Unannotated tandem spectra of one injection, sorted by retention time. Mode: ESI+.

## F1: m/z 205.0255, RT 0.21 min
84.960 999
98.986 368
102.971 210
116.997 335
120.958 54
135.009 145
138.964 65
144.994 129
153.017 107
156.975 252
158.990 77
163.005 238
163.963 51
166.958 57
174.986 631
181.013 173
184.969 325
200.949 80

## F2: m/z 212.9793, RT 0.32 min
84.960 879
102.968 113
124.974 146
130.935 83
133.980 441
138.963 93
142.986 999
143.984 80
156.975 62
158.929 182
158.989 134
160.986 198
163.964 67
168.973 78
170.965 82
172.968 131
174.984 372
176.939 74
176.980 252
178.998 78
179.021 55
188.978 101
189.002 67
190.996 99
194.992 171
200.949 104

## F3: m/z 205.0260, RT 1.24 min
84.960 999
98.987 584
102.971 250
104.961 71
116.997 382
120.955 61
120.979 69
135.009 197
138.966 164
138.988 63
144.994 209
153.020 116
156.975 234
157.003 60
158.992 98
163.002 182
166.962 52
170.966 65
174.985 646
181.015 55
184.969 330
192.997 50
197.015 47

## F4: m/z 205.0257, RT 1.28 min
84.960 999
98.987 283
102.970 132
116.998 233
135.010 168
138.965 114
138.992 98
144.993 145
153.019 169
156.974 286
158.992 60
163.004 176
172.968 55
174.987 830
181.014 125
184.970 307
197.013 117
202.981 57

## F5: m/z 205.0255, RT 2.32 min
84.961 730
98.987 530
102.971 146
105.032 105
116.998 249
120.981 60
122.968 47
135.009 198
138.965 92
144.992 128
153.018 118
156.975 217
158.989 57
163.004 246
174.985 999
176.985 52
181.013 88
184.969 213

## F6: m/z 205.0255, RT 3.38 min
84.960 999
98.987 292
102.971 140
105.035 75
116.998 246
122.970 74
135.008 185
138.963 149
144.993 273
153.019 102
156.976 200
158.992 64
163.003 196
174.987 622
179.007 56
184.970 255
191.942 55
200.948 58

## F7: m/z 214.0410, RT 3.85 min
65.042 89
81.045 83
84.961 452
92.050 240
93.057 205
102.970 119
107.062 135
108.045 999
110.062 131
120.983 108
131.062 135
133.981 173
140.017 100
142.985 245
156.014 301
158.925 165
159.054 161
161.050 426
170.053 405
172.089 234
176.938 96
180.009 165
194.023 166
198.020 263
198.998 434
202.033 98
212.037 996

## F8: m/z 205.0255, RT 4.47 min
56.965 60
84.961 999
98.987 260
102.971 132
105.035 96
116.996 285
120.979 80
135.008 218
138.964 64
144.994 141
153.020 127
156.975 105
163.005 219
174.987 560
179.004 49
181.014 49
184.969 109

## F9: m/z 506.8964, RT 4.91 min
368.891 94
407.052 75
410.840 50
428.852 167
429.847 55
430.853 50
446.865 104
505.338 999

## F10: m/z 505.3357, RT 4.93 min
338.884 32
368.885 36
428.852 144
446.864 90
505.333 999

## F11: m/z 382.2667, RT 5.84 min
129.053 54
171.063 999
172.069 64
173.078 267
174.085 64
382.265 816

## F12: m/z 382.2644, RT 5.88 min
171.064 999
172.066 75
173.078 247
319.224 50
332.903 58
338.908 87
382.266 930

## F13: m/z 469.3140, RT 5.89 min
171.065 49
173.079 29
215.089 58
259.079 28
259.116 474
260.119 66
261.126 31
390.823 24
469.315 999

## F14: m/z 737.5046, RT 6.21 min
737.408 36
737.503 999

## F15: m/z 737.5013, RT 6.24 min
546.798 31
737.500 999

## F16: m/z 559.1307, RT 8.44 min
90.977 46
220.936 39
240.920 57
280.911 53
288.933 42
308.903 44
340.889 42
383.835 38
559.132 999

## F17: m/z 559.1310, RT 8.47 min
158.963 23
240.919 49
288.925 26
360.853 29
420.819 28
450.819 30
559.132 999

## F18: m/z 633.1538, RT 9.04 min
90.976 59
158.965 139
226.953 277
633.150 999

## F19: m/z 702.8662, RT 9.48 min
90.959 52
90.975 85
158.965 204
184.890 52
226.952 999
362.927 155
430.915 113
550.785 62
644.011 287
645.010 82

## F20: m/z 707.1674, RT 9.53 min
158.963 51
226.955 117
322.871 54
480.831 45
548.776 62
566.828 44
644.017 176
645.014 45
707.169 999

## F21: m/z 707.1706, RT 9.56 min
226.954 70
322.870 32
365.133 34
390.854 39
430.848 61
498.835 41
530.752 34
644.013 243
645.027 47
707.166 999

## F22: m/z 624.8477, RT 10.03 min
158.965 42
216.924 69
226.951 89
540.006 112
558.014 47
622.029 999
623.031 194

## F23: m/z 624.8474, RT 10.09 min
158.965 51
216.925 66
226.952 124
540.009 95
558.013 46
622.030 999
623.030 155

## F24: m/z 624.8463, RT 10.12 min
158.965 49
216.924 48
226.952 130
477.985 42
540.004 83
622.029 999
623.031 161

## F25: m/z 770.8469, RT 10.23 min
90.976 45
158.965 237
216.922 54
226.953 999
265.970 89
294.940 70
362.928 183
430.913 159
767.785 60
768.030 85
768.276 84

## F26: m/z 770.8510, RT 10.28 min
158.965 139
226.953 999
227.956 66
362.928 216
430.913 82
767.781 48
768.290 46

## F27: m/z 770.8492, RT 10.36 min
90.977 61
129.987 49
158.966 213
226.953 999
227.958 67
243.945 50
294.941 52
308.904 42
362.929 302
430.920 98
767.779 122
768.024 77

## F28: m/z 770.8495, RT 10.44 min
90.977 82
158.965 208
216.926 65
226.952 999
227.959 42
294.939 60
362.930 210
430.921 103
767.542 45
767.773 53
768.028 60
768.534 45

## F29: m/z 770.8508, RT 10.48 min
90.978 92
158.965 123
216.922 63
226.953 999
265.961 76
294.941 105
362.928 202
430.916 121
767.786 105
768.037 41
768.286 60

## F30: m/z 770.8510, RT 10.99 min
90.977 40
158.965 177
226.953 999
227.956 44
294.941 66
362.928 291
430.915 113

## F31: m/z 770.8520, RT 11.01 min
158.965 152
226.953 999
294.939 85
362.927 219
430.915 131
767.776 53
768.033 67

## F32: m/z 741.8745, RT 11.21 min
90.978 94
129.989 180
158.965 168
197.982 58
216.922 101
226.952 789
256.963 55
265.962 999
266.966 61
294.942 85
362.924 175
401.939 94
469.929 73
488.803 59

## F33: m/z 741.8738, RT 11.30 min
90.973 89
129.988 208
158.965 267
197.978 187
200.958 62
216.924 135
226.953 999
265.964 925
266.965 55
294.939 69
298.923 55
333.945 60
362.926 175
401.941 85
430.914 57
469.928 88

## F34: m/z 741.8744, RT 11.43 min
90.975 59
129.987 211
158.966 174
197.977 89
200.953 54
216.922 68
226.921 46
226.952 834
227.957 46
265.963 999
266.967 72
294.939 79
333.952 60
362.926 119
401.933 93
430.913 65
469.919 44

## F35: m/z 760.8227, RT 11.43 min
90.977 106
129.987 72
158.966 189
216.923 378
218.923 79
226.952 999
227.955 44
265.965 83
294.939 82
352.900 191
354.897 69
362.926 94
401.937 46
420.885 191
422.881 49
430.922 55

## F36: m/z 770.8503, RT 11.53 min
90.977 49
158.965 149
226.953 999
294.941 66
362.928 253
430.913 121
767.787 49

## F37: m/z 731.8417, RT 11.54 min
90.980 66
129.987 143
158.966 269
197.978 58
198.955 63
216.921 103
218.921 68
226.952 999
227.953 55
255.940 66
256.960 150
265.964 279
362.924 107
392.933 53
430.913 68
488.884 53

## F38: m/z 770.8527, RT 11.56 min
158.964 143
226.953 999
294.940 65
362.928 201
430.916 157

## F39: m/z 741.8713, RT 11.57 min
90.977 92
129.989 151
158.966 189
197.975 122
200.953 51
216.925 52
226.953 956
227.952 49
265.964 999
333.951 67
336.931 76
362.924 170
401.940 120
430.913 58
469.928 52

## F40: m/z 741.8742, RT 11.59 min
90.976 138
129.988 256
158.964 273
197.978 83
198.957 53
226.952 953
228.954 41
265.964 999
266.967 56
294.940 85
333.955 91
362.926 196
401.937 142

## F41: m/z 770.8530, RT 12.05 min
90.976 52
158.964 183
226.953 999
294.943 84
362.928 283
430.914 116
768.035 67

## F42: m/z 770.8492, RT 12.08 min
158.965 204
226.952 999
227.956 46
294.940 76
362.930 220
430.914 131
768.034 47

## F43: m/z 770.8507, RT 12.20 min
158.966 160
226.953 999
294.940 68
362.927 221
430.915 139

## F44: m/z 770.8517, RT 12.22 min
90.977 51
158.965 159
226.953 999
288.923 50
294.940 57
362.929 196
430.917 134

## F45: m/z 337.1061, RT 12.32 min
84.960 161
102.970 48
140.917 51
158.930 232
176.940 228
186.925 149
190.915 41
194.950 217
204.933 117
214.917 366
222.945 201
232.930 586
233.934 40
250.939 999
251.947 58
254.924 51
264.967 59
268.953 132
272.909 54
297.889 54
337.106 231

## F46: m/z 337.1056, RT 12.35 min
84.960 134
140.919 66
158.929 337
170.930 117
176.939 241
186.924 241
194.949 178
204.933 165
214.919 334
222.945 290
232.930 531
233.934 74
234.933 68
236.929 59
250.903 74
250.940 999
251.938 71
258.935 112
258.969 85
268.950 161
270.913 58
286.927 56
294.922 62
304.946 91
307.898 55
312.932 60
314.929 72
337.107 372

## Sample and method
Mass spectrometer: impact
Run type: blank
Method: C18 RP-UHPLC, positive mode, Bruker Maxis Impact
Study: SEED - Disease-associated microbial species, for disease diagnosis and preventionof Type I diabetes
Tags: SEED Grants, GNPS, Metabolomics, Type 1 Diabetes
